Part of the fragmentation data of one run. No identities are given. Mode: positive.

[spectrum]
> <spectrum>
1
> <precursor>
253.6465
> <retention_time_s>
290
                 m/z    RelativeIntensity
             233.133                    9
             231.070                    7
             224.125                   11
             215.125                    9
             206.117                    6
             192.104                   18
             180.088                   12
             178.100                    7
             167.038                    6
             151.040                    8
             148.111                   38
             133.102                    7
             121.085                   14
             120.081                  100
             119.088                    6
             119.042                   11
             103.056                    9
              91.051                   11

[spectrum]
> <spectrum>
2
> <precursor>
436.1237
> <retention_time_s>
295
                 m/z    RelativeIntensity
             436.124                   98
             434.291                    4
             433.290                    8
             408.122                    3
             390.138                    3
             390.082                   12
             365.109                    4
             364.102                   13
             356.264                    3
             355.266                   10
             321.163                    3
             319.097                   18
             318.097                  100
             290.074                    3
             247.081                    3
             246.076                    9
             217.049                    7
             147.119                    3

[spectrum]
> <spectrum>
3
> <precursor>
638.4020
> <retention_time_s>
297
                 m/z    RelativeIntensity
             463.212                   20
             445.196                   24
             432.279                   36
             431.278                  100
             427.197                   18
             373.284                   20
             356.271                   18
             355.266                   41
             337.253                   34
             248.125                   19
             231.100                   55
             202.088                   19
             188.116                   18
             161.132                   19
             159.116                   16
             142.087                   35
             141.067                   31
             113.071                   30

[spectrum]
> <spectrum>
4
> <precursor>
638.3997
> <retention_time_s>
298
                 m/z    RelativeIntensity
             602.379                   15
             445.206                   37
             432.285                   49
             431.278                  100
             373.297                   17
             355.268                   66
             338.262                   26
             337.254                   46
             248.126                   42
             231.102                   96
             227.182                   19
             202.086                   20
             187.109                   20
             161.136                   18
             147.120                   14
             142.088                   30
             114.054                   19
             113.074                   20

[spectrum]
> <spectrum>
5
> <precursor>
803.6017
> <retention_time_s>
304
                 m/z    RelativeIntensity
             392.288                    3
             391.298                    3
             377.305                    4
             374.279                   13
             373.277                   61
             360.302                    3
             359.297                   11
             356.270                   32
             355.265                  100
             342.289                    4
             341.286                   11
             337.253                   17
             255.210                    3
             199.152                    4
             173.134                    5
             161.134                    5
             159.119                    6
              81.068                    4

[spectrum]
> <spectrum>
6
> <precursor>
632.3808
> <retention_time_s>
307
                 m/z    RelativeIntensity
             614.386                    3
             597.386                    5
             579.364                    3
             570.386                    5
             554.358                    3
             243.117                   16
             242.116                  100
             237.159                    3
             214.087                    8
             199.131                    4
             198.077                    7
             182.095                   49
             181.059                    5
             170.096                   10
             161.024                    3
             154.063                    4
             138.105                    4
             110.072                   19

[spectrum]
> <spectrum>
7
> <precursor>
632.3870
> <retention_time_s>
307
                 m/z    RelativeIntensity
             632.388                   64
             615.388                    6
             614.388                    5
             542.343                    4
             541.318                    5
             243.121                   19
             242.117                  100
             228.104                    3
             214.084                    5
             198.126                    3
             183.098                    5
             182.094                   58
             170.092                    9
             155.086                    3
             154.062                    4
             152.070                    4
             138.104                   14
             110.071                   18

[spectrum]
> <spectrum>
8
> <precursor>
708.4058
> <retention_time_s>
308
                 m/z    RelativeIntensity
             302.111                   17
             301.106                   94
             300.125                    7
             258.119                    7
             257.116                   23
             255.101                   18
             230.088                   10
             229.121                    7
             229.085                  100
             228.109                    6
             227.106                   32
             199.071                    5
             183.079                   70
             181.064                    6
             157.064                   12
             155.084                   16
             155.047                   11
             111.055                   17

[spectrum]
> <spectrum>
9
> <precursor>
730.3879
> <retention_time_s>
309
                 m/z    RelativeIntensity
             730.388                  100
             704.389                    2
             703.394                    5
             702.380                    3
             669.402                    2
             656.339                    2
             640.356                    4
             639.335                    5
             622.035                    2
             614.349                    2
             613.364                    4
             612.364                   10
             323.089                    9
             322.104                    2
             302.105                    2
             298.146                    2
             228.100                    2
             110.070                    2

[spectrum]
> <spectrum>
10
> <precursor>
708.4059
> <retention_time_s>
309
                 m/z    RelativeIntensity
             302.110                   14
             301.105                   92
             300.124                    4
             258.118                    6
             257.117                   24
             255.100                   23
             230.086                   11
             229.085                  100
             227.106                   27
             199.073                    4
             185.095                    9
             184.082                    8
             183.079                   62
             181.063                    3
             157.061                    9
             155.082                    7
             155.048                    9
             111.055                    9

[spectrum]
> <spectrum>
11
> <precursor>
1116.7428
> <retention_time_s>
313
                 m/z    RelativeIntensity
             597.378                    8
             596.379                   35
             595.374                   96
             578.368                   29
             577.364                   76
             566.343                    6
             561.362                    8
             560.357                   35
             559.354                  100
             544.362                    7
             542.347                    9
             541.344                   24
             486.360                   16
             337.256                    8
             206.103                    9
             205.100                   70
             188.074                   15
             159.094                    9

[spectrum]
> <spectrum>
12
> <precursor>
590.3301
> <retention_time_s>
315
                 m/z    RelativeIntensity
             590.329                  100
             572.333                    2
             541.340                    3
             473.306                    4
             472.302                    6
             432.277                    3
             431.281                    6
             355.271                    2
             337.254                    5
             319.243                    4
             205.100                   27
             200.056                    5
             188.073                   68
             182.045                    9
             159.092                   14
             146.062                    3
             144.081                    2
             118.069                    2

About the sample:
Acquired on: maXis
Material: synthetic conjugated bile acid mixture (bile acids CA, CDCA, DCA, HDCA, UDCA, muricholic acids with amino acids)
Method: maXis Q-ToF LC-MS/MS
Run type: standard
Data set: Synthetic Conjugated Bile Acid Mixtures qtof
Keywords: bile acids, synthesis, standards
